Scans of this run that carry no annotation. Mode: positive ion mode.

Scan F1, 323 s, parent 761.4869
m/z 111.0877=0.045,163.1111=0.045,184.0688=0.075,219.1726=1.000,313.2740=0.107,314.2763=0.088,549.4907=0.168,550.4876=0.332,632.3375=0.359,688.4013=0.420,702.5406=0.048,703.6050=0.073,744.4511=0.182,744.4745=0.155

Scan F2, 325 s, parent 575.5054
m/z 149.0213=0.095,150.0257=0.027,205.0860=0.056,206.0873=0.032,263.2362=0.011,278.2753=0.006,279.1604=0.161,280.1632=0.162,296.1772=0.007,297.2038=0.009,413.2800=0.020,471.3192=0.007,573.6625=0.007,575.5047=1.000

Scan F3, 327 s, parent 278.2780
m/z 93.0345=0.011,98.9737=0.035,121.0275=0.040,149.0220=1.000,158.0062=0.013,158.0145=0.027,201.0429=0.016,205.0843=0.131,218.0851=0.024,236.1730=0.028

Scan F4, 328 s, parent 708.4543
m/z 88.1128=1.000,184.0707=0.263,415.1715=0.086,429.2345=0.215,430.2529=0.087,593.5038=0.157,621.3262=0.062,621.3566=0.241,648.1534=0.072,650.4432=0.057,691.3359=0.199,691.4821=0.074

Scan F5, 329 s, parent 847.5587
m/z 219.1739=0.069,334.1811=0.014,552.3456=0.085,574.2544=0.018,606.2778=0.012,718.3957=0.014,770.5181=0.124,774.4710=0.034,787.5081=0.023,787.5370=0.052,788.5021=0.015,802.5281=0.012,830.5389=0.107,847.5579=1.000

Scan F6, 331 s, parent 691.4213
m/z 124.9982=0.015,184.0726=0.810,185.0762=0.274,186.0775=0.120,301.1411=0.338,413.2666=1.000,673.5558=0.025,691.4157=0.504

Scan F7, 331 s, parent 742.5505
m/z 149.0215=0.052,184.0731=0.128,205.0850=0.083,279.1588=0.333,296.1876=0.019,352.3543=0.031,429.3738=0.410,447.3835=0.040,464.4062=0.020,638.1575=0.016,683.4793=0.011,725.4681=0.011,725.5357=0.011,742.5466=1.000

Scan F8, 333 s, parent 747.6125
m/z 184.0725=0.199,301.0757=0.014,301.1407=1.000,469.3642=0.670,575.4969=0.024,575.5145=0.016,689.5545=0.794

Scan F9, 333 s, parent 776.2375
m/z 223.0639=0.047,281.0506=0.140,297.0803=0.056,341.0172=0.106,355.0692=0.331,371.1002=0.375,429.0883=0.197,445.1192=0.209,503.1042=0.123,519.1358=0.044,593.4518=0.258,717.4445=0.278,741.1982=0.140,776.2375=1.000

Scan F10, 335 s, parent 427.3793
m/z 100.1147=0.030,105.0274=0.120,121.0999=0.077,139.1113=0.168,167.1147=0.026,185.1150=0.968,203.1274=0.156,297.2399=0.034,297.2569=0.069,315.2536=0.309,344.9813=0.056,383.1868=0.185,410.3349=0.081,427.3741=1.000

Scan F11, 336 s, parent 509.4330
m/z 59.0624=0.267,119.0266=0.046,149.0224=0.022,165.0887=0.035,247.1731=0.035,279.1863=0.018,301.1404=0.057,373.3054=0.035,391.3144=0.051,409.3313=0.074,451.3583=0.016,451.3790=0.248,457.2169=0.024,509.4353=1.000

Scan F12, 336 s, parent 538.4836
m/z 88.1127=0.709,165.0838=0.041,179.1100=0.042,281.0510=0.141,321.2397=0.057,391.3211=0.219,409.3346=0.256,409.3592=0.064,435.1731=0.044,451.3782=0.729,480.2537=0.231,520.5057=0.048,521.1274=0.048,538.4856=1.000

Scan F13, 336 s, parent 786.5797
m/z 184.0724=0.055,311.2597=0.018,313.2739=0.121,337.2766=0.116,339.2975=0.026,361.2765=0.018,513.3064=0.031,575.5062=0.255,593.5137=0.033,603.4955=0.020,645.4933=0.166,728.5588=0.022,769.5283=0.017,786.5740=1.000

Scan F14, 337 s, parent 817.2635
m/z 179.1060=0.104,184.0747=0.259,219.1719=0.158,470.2228=0.045,688.3939=0.078,730.5389=1.000,800.5325=0.168,804.5374=0.066,804.5787=0.099,805.5680=0.329,806.5585=0.248,806.5918=0.078,807.5737=0.138,817.2608=0.717

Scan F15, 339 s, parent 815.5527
m/z 184.0720=0.071,219.1729=0.061,626.5280=0.064,632.4785=0.022,643.4703=0.021,755.5077=0.030,756.4714=0.030,756.5499=0.028,757.5583=0.385,798.5330=0.025,802.5314=0.038,803.5338=0.073,804.5499=0.193,815.5493=1.000

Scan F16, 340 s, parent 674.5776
m/z 253.1944=0.060,271.2074=0.058,307.2418=0.039,325.2576=0.038,335.2387=0.097,341.2486=0.026,353.2480=0.643,371.2596=0.859,389.2687=1.000,614.1797=0.226,616.1772=0.322,639.5386=0.061,657.5444=0.148,674.5686=0.531

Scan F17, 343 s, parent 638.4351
m/z 88.1134=0.040,223.0474=0.017,271.2012=0.033,279.1178=0.025,335.1760=0.046,397.0553=0.016,433.1570=0.019,453.1206=0.040,509.1697=0.029,509.1922=0.141,565.2498=0.171,619.3273=0.022,621.3114=1.000,638.4384=0.217

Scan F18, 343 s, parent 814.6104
m/z 184.0727=0.120,756.5554=1.000,814.6085=0.187

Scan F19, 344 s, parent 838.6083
m/z 184.0732=0.104,780.5577=1.000,838.6088=0.217

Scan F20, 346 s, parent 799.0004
m/z 184.0717=1.000,279.1623=0.189,391.2822=0.519,391.3076=0.208,595.4756=0.379,719.4647=0.174,756.5461=0.160,757.5557=0.169,778.5090=0.244,778.5416=0.253,779.5222=0.181,779.5676=0.136,780.5474=0.145,782.5937=0.136

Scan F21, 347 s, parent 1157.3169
m/z 184.0728=0.044,595.4708=0.047,596.4676=0.020,719.4581=0.044,719.4868=0.026,720.4620=0.058,756.5546=0.969,757.5615=0.277,778.5348=1.000,779.5443=0.594,780.5460=0.252,801.5596=0.027,802.5444=0.176,1157.3176=0.931

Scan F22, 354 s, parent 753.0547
m/z 184.0723=0.527,185.0743=0.063,542.4840=0.093,542.5050=0.069,619.4686=0.139,666.4869=0.412,703.5762=0.796,704.5761=0.130,706.5498=0.265,725.5579=1.000,726.5447=0.063,726.5650=0.164,743.4636=0.077,753.0442=0.234

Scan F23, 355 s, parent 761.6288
m/z 184.0728=0.220,703.5764=1.000,707.4846=0.012,744.5631=0.038,756.5507=0.020

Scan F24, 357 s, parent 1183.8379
m/z 184.0734=0.064,756.5626=0.083,757.5602=0.074,778.5316=0.302,779.5425=0.197,782.5734=0.407,783.5690=0.196,804.5497=0.430,805.5541=0.388,806.5684=0.340,807.5739=0.146,828.5518=0.217,829.5728=0.071,1183.8303=1.000

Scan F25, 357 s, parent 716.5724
m/z 184.0731=0.427,252.2699=0.041,264.2696=0.204,272.2587=0.033,282.2780=0.023,506.4958=0.070,518.4935=0.343,520.5098=0.092,523.4927=0.019,536.5058=0.423,554.5193=0.049,575.4943=0.146,698.5554=1.000,714.2661=0.018

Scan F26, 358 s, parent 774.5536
m/z 184.0728=0.331,496.3575=0.041,583.4812=0.041,621.4935=0.120,707.4568=0.042,716.5229=0.037,716.5679=0.128,744.5562=0.832,745.4692=0.043,745.4904=0.061,745.5258=0.037,757.5496=0.085,766.5389=0.934,774.5622=1.000

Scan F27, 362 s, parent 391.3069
m/z 57.0721=0.019,71.0867=0.032,113.1321=0.030,121.0294=0.016,149.0234=1.000,167.0336=0.150,261.1480=0.028,279.1588=0.105,355.2647=0.015,373.2731=0.013

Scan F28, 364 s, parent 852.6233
m/z 184.0735=0.119,647.5116=0.020,669.4770=0.039,669.6038=0.010,734.5695=0.012,754.5297=0.016,793.4803=0.048,794.5751=1.000,807.5659=0.030,808.6023=0.013

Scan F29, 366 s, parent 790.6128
m/z 184.0727=0.153,369.3508=0.240,404.3887=0.060,732.5566=1.000

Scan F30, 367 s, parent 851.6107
m/z 184.0737=0.127,185.0728=0.011,185.0875=0.010,651.5004=0.013,651.5333=0.047,652.5383=0.013,806.5761=0.435,807.5601=0.017,807.5921=0.066,832.5800=0.005,832.5972=0.015,834.5552=0.020,851.5996=1.000

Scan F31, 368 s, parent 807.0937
m/z 60.0829=0.011,86.0973=0.051,124.9998=0.112,166.0630=0.023,184.0727=1.000,184.8564=0.014,184.9620=0.035,185.0749=0.091,478.3298=0.015,496.3406=0.034,550.3287=0.018,623.5036=0.013,803.9993=0.058,805.0004=0.027

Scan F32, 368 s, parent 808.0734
m/z 86.0973=0.036,124.9997=0.087,166.0626=0.016,184.0727=1.000,185.0753=0.327,186.0771=0.053,496.3400=0.012,497.3434=0.015,551.3331=0.010,804.9996=0.047,805.9997=0.027

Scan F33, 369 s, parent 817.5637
m/z 184.0728=0.185,550.3317=0.016,623.5071=0.017,645.4863=0.156,646.4884=0.013,759.5755=0.012,769.4766=0.203,770.4815=0.017,806.5723=1.000,807.5702=0.152,808.5820=0.048,809.5776=0.037,810.5873=0.019

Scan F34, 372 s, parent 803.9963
m/z 146.9813=0.011,184.0728=0.494,185.0759=0.045,599.5061=0.023,621.4877=0.243,745.4808=0.271,758.5697=0.440,759.5788=0.018,782.5730=0.835,783.5768=1.000,784.5768=0.398

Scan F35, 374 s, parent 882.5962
m/z 184.0733=0.159,605.5617=0.007,758.5692=0.090,782.5710=0.641,783.5342=0.012,783.5741=0.043,783.5979=0.008,784.5700=0.019,784.5887=0.017,822.5151=0.013,822.5396=0.007,882.6004=1.000

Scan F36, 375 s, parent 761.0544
m/z 86.0971=0.020,124.9995=0.046,184.0732=1.000,185.0765=0.337,186.0779=0.159,758.1503=0.019

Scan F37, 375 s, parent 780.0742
m/z 184.0728=0.307,185.0759=0.037,575.5073=0.022,597.4854=0.084,721.4807=0.097,758.5714=0.659,759.5753=1.000,760.5778=0.531

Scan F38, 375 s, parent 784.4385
m/z 86.0969=0.023,125.0000=0.055,184.0732=1.000,185.0763=0.485,186.0780=0.230,782.0762=0.090

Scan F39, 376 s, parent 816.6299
m/z 184.0725=0.149,758.5713=1.000,782.5725=0.035,783.5663=0.022,816.6231=0.234

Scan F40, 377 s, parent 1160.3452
m/z 184.0723=0.069,597.4872=0.032,721.4785=0.058,745.4874=0.031,758.5714=0.651,759.5901=0.033,780.5482=1.000,781.5504=0.135,781.5842=0.042,782.5660=0.309,783.5786=0.041,804.5533=0.479,805.5676=0.035,1160.3442=0.339

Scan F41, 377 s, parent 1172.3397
m/z 184.0758=0.112,621.4757=0.055,722.4930=0.067,758.5746=0.415,759.5776=0.073,780.5524=0.656,780.5935=0.081,781.5389=0.141,782.5635=0.643,804.5466=1.000,805.5377=0.045,806.5854=0.053,828.5535=0.048,1172.3334=0.603

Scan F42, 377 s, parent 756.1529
m/z 86.1022=0.026,124.9974=0.045,184.0719=1.000,185.0782=0.036,615.5265=0.106,615.5558=0.055,756.1598=0.049

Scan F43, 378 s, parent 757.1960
m/z 125.0000=0.033,184.0732=1.000,185.0719=0.077,185.0860=0.033,255.2628=0.012,616.5222=0.076,616.5685=0.057

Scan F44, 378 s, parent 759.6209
m/z 86.0973=0.046,124.9997=0.109,166.0625=0.021,184.0726=1.000,184.8569=0.058,184.9617=0.059,185.0749=0.394,496.3410=0.038,497.3454=0.054,503.3335=0.022,576.5078=0.031,757.1541=0.215

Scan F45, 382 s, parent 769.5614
m/z 184.0723=0.051,194.0568=0.052,195.0586=0.012,575.5038=0.011,576.5092=0.045,586.4922=0.017,597.4770=0.007,599.5110=0.007,600.5076=0.050,628.5356=0.007,710.4821=0.017,721.4796=0.013,758.5694=0.115,769.5609=1.000

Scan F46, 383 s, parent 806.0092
m/z 125.0000=0.014,146.9806=0.032,184.0724=0.751,185.0755=0.042,601.5203=0.073,623.5031=0.321,747.4920=0.441,780.5474=0.025,781.5621=0.015,784.5860=0.697,785.5891=1.000,786.5934=0.356,803.9845=0.015,804.0187=0.013

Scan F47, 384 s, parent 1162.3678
m/z 184.0708=0.185,758.5739=1.000,759.5792=0.594,760.5920=0.359,780.5330=0.241,780.5620=0.395,781.5303=0.462,784.5800=0.726,784.6218=0.189,785.5955=0.575,786.5523=0.211,806.5881=0.263,807.5887=0.402,1162.3660=0.265

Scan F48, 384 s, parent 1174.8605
m/z 184.0718=0.084,746.5716=0.137,747.5656=0.042,758.5677=0.216,759.5790=0.079,780.5482=0.241,781.5544=0.126,782.5573=0.034,784.5812=1.000,785.5861=0.354,806.5691=0.553,807.5768=0.268,808.5803=0.040,1174.8641=0.400

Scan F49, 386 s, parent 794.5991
m/z 184.0729=0.391,185.0760=0.068,194.0580=0.152,601.5193=0.177,625.5235=0.440,653.5445=0.166,758.5698=0.072,780.5516=0.103,782.5687=0.167,784.5887=0.558,785.5902=1.000,786.5929=0.864,787.5743=0.087,787.5992=0.204

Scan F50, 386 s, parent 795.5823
m/z 184.0722=0.156,194.0575=0.017,601.5222=0.023,623.5052=0.096,626.5239=0.044,747.4964=0.149,782.5633=0.011,784.5876=1.000,785.5920=0.071,786.6000=0.030,787.6025=0.021,788.6025=0.010,795.5777=0.498

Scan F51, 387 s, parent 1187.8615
m/z 184.0715=0.065,623.5038=0.032,747.4888=0.057,748.5039=0.018,772.5838=0.036,773.5994=0.019,784.5863=0.765,785.5836=0.433,786.5920=0.013,805.5562=0.012,806.5674=1.000,807.5711=0.532,808.5818=0.050,1187.8624=0.496

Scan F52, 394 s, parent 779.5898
m/z 184.0721=0.211,478.3249=0.046,579.5360=0.428,580.5377=1.000,596.5397=0.046,637.5160=0.099,638.5239=0.992,731.6032=0.094,734.5714=0.418,735.5640=0.098,744.6326=0.069,758.5697=0.047,762.5607=0.132,764.5441=0.046

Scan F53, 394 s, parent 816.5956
m/z 184.0728=0.133,675.5374=0.027,756.5529=0.043,757.5148=0.007,758.5662=0.143,813.9937=0.005,816.5939=1.000

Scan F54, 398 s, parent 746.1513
m/z 86.0965=0.014,124.9989=0.033,184.0724=1.000,185.0757=0.168,186.0756=0.048,734.5678=0.060,734.5941=0.018,735.5698=0.076

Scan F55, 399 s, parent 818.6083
m/z 184.0731=0.213,760.5870=1.000,818.6121=0.957

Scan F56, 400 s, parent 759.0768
m/z 86.0964=0.016,124.9990=0.030,184.0721=1.000,185.0763=0.078,734.5628=0.022,756.1512=0.015,756.5555=0.028,757.5573=0.016

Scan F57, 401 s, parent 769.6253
m/z 184.0733=0.421,185.0763=0.053,580.5385=0.019,628.5406=0.035,760.5887=1.000,761.5931=0.908,762.5939=0.033

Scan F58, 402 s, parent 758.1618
m/z 124.9989=0.026,184.0730=1.000,185.0756=0.032,756.1588=0.019

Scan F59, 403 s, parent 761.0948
m/z 60.0830=0.012,86.0975=0.055,124.9996=0.128,166.0628=0.027,184.0728=1.000,184.8566=0.028,184.9615=0.049,185.0746=0.100,478.3306=0.016,496.3409=0.045,504.3447=0.020,577.5199=0.017,758.1648=0.071,759.1640=0.026

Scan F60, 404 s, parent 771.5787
m/z 146.9816=0.012,184.0733=0.364,185.0763=0.037,194.0570=0.019,504.3457=0.012,577.5197=0.028,578.5303=0.019,599.5040=0.083,723.4893=0.148,760.5883=1.000,761.5925=0.057,762.5959=0.018,763.6046=0.014

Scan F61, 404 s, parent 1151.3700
m/z 184.0731=0.061,599.4938=0.029,723.4788=0.019,723.5026=0.033,723.5272=0.013,760.5852=0.846,761.5732=0.031,761.6122=0.015,782.5690=1.000,783.5708=0.055,783.6099=0.023,1151.3689=0.280

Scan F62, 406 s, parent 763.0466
m/z 124.9996=0.043,184.0731=1.000,185.0761=0.303,186.0768=0.139,760.1649=0.032

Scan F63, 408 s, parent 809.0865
m/z 146.9809=0.167,184.0723=0.744,603.5335=0.244,625.5214=0.887,626.5206=0.519,749.5130=1.000,750.5116=0.708,760.5922=0.155,782.5671=0.188,786.6027=0.502,787.6005=0.208,788.6097=0.265,789.6125=0.188,809.0895=0.336

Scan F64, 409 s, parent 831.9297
m/z 146.9814=0.019,184.0725=0.373,185.0758=0.025,341.2985=0.013,489.2359=0.021,627.5304=0.047,649.5176=0.530,773.5107=0.616,786.6000=0.144,810.6046=0.771,811.6031=1.000,812.6071=0.142,813.6018=0.017,829.9561=0.016

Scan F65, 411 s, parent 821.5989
m/z 184.0723=0.255,185.0760=0.023,194.0569=0.020,526.3296=0.016,649.5220=0.112,652.5366=0.027,773.5138=0.125,786.6035=0.017,808.5841=0.037,809.5867=0.041,810.6042=1.000,811.6068=0.082,812.6004=0.027,813.6176=0.027

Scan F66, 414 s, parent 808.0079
m/z 146.9810=0.016,184.0726=0.418,185.0748=0.038,603.5345=0.036,625.5175=0.176,749.5068=0.265,786.6016=0.866,787.6046=1.000,788.6099=0.269,806.0043=0.012

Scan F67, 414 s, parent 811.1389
m/z 86.0972=0.026,124.9996=0.059,166.0622=0.011,184.0727=1.000,185.0756=0.127,524.3692=0.022,808.0137=0.032,809.0155=0.039,809.5910=0.012

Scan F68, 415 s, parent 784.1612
m/z 184.0729=1.000,185.0794=0.039,780.5677=0.027,782.5758=0.028

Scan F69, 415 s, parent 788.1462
m/z 86.0974=0.024,124.9999=0.060,166.0626=0.010,184.0730=1.000,185.0758=0.290,186.0773=0.051,525.3729=0.014,785.0887=0.036,786.0953=0.023

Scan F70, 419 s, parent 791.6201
m/z 164.0085=0.082,184.0731=0.512,185.0746=0.102,186.0773=0.091,628.5447=0.090,629.5845=0.154,650.5267=0.733,737.5193=0.134,748.5042=0.437,749.5042=0.086,774.6057=1.000,775.6027=0.075,786.6029=0.918,787.6057=0.174

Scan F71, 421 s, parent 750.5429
m/z 184.0735=0.019,185.0769=0.006,279.2729=0.007,307.2993=0.007,359.2578=0.055,361.2780=0.011,364.2613=0.075,387.2881=0.177,392.2957=0.039,510.3091=0.008,609.5256=0.109,707.5097=0.008,750.5496=1.000

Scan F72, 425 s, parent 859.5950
m/z 184.0744=0.012,654.5582=0.009,675.5385=0.011,676.5350=0.097,799.5262=0.009,800.5286=0.136,800.6165=0.006,801.6211=0.165,834.6012=0.005,859.6061=1.000

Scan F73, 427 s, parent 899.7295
m/z 184.0732=0.066,219.1745=0.014,317.2818=0.010,812.6180=1.000,841.6453=0.025,899.7170=0.137

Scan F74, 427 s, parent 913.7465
m/z 184.0725=0.078,812.6224=1.000,813.6302=0.134,824.6315=0.028,826.6258=0.080,834.5920=0.026,835.6067=0.017,869.5765=0.028,896.7095=0.016,913.7432=0.090

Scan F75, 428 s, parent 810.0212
m/z 184.0735=1.000,601.5096=0.044,626.5258=0.063,651.5358=0.103,725.5147=0.121,750.5510=0.166,762.6041=0.167,763.6094=0.120,764.6028=0.068,775.5291=0.108,776.5314=0.082,784.5848=0.865,785.5854=0.515,807.6326=0.069

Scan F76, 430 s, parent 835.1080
m/z 146.9796=0.080,184.0731=1.000,185.0760=0.067,629.5505=0.144,630.5574=0.075,651.5353=0.889,652.5323=0.445,762.6068=0.138,775.5220=0.792,776.5308=0.521,784.5814=0.127,823.5922=0.086,826.5021=0.054,835.0983=0.517

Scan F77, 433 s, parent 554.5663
m/z 252.2693=0.025,253.2721=0.044,254.2755=0.019,264.2688=0.259,265.2726=0.414,266.2758=0.224,282.2779=0.038,283.2821=0.064,284.2861=0.035,506.5204=0.038,518.5222=0.128,534.5269=0.046,535.5300=0.012,536.5318=1.000

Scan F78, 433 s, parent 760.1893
m/z 124.9976=0.018,184.0731=1.000,185.0757=0.057,758.1702=0.024

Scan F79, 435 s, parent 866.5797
m/z 184.0738=0.862,185.0790=0.236,262.0503=0.123,601.5209=0.136,638.5521=0.155,638.5805=0.133,725.5098=0.317,779.5477=0.181,779.5806=0.382,784.5947=1.000,808.5715=0.237,808.6140=0.129,808.6416=0.140,810.5995=0.483

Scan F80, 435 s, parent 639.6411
m/z 88.1125=0.227,335.1808=0.034,534.5208=0.152,534.5528=0.049,552.5449=0.121,566.2501=0.022,622.3154=0.156,622.3499=0.041,637.6191=0.036,639.6384=1.000

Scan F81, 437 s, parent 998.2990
m/z 281.0508=0.044,341.0183=0.041,355.0710=0.125,371.1025=0.150,429.0858=0.111,445.1213=0.099,503.1085=0.054,519.1447=0.026,579.5386=0.017,720.5570=0.026,810.5753=0.011,963.2522=0.095,963.2868=0.018,998.2937=1.000

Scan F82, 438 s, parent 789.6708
m/z 86.0968=0.032,124.9995=0.078,184.0725=1.000,184.9608=0.028,185.0748=0.437,524.3729=0.034,525.3738=0.051,787.1060=0.198

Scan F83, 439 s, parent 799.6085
m/z 184.0725=0.483,185.0757=0.053,194.0544=0.045,391.2908=0.024,605.5541=0.034,606.5489=0.053,619.5883=0.025,627.5345=0.078,751.5209=0.119,764.5169=0.032,781.6263=0.023,788.6189=1.000,789.6355=0.031

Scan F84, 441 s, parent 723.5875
m/z 579.5309=0.018,580.5388=0.276,581.5431=0.206,582.5461=1.000

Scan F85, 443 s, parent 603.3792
m/z 271.2048=0.123,279.1168=1.000,603.3777=0.919

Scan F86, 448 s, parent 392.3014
m/z 57.0724=0.016,71.0864=0.032,72.0886=0.013,113.1335=0.027,114.1382=0.011,121.0268=0.019,122.0285=0.012,149.0228=1.000,150.0259=0.484,167.0338=0.134,168.0373=0.090,262.1472=0.028,279.1569=0.053,280.1623=0.065

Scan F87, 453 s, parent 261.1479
m/z 54.9872=0.037,93.0687=0.096,98.9763=1.000,99.9786=0.515,139.9974=0.295,158.9973=0.398,160.0057=0.546,160.0373=0.315,201.0616=0.377,208.1710=0.216,226.1857=0.775,244.1521=0.234,244.1846=0.078

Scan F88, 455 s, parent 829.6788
m/z 184.0730=1.000,185.0760=0.076,646.4886=0.142,770.4854=0.239,771.6098=0.045,821.6395=0.045

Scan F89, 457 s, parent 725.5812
m/z 59.0632=0.027,335.1183=0.020,496.2756=0.074,497.2721=0.051,552.3303=0.056,553.3442=0.113,608.3895=0.091,609.4016=0.206,652.4230=0.107,664.4631=0.149,665.4634=1.000,666.4804=0.052,685.4349=0.037,708.4833=0.111

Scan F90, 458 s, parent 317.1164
m/z 128.9515=0.032,254.9752=0.015,256.9653=0.236,317.1167=1.000

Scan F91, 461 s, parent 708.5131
m/z 439.2061=0.052,495.2603=0.068,495.2786=0.029,551.3173=0.072,551.3422=0.066,565.5603=0.023,566.5577=0.053,567.5687=0.172,593.5425=0.019,607.3983=0.161,663.4567=0.389,667.2151=0.016,667.2603=0.035,708.5157=1.000

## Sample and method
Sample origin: Mus musculus
This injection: time: 24 weeks of age; strain: C57BL/6; treatment: control diet; material: plasma
Title: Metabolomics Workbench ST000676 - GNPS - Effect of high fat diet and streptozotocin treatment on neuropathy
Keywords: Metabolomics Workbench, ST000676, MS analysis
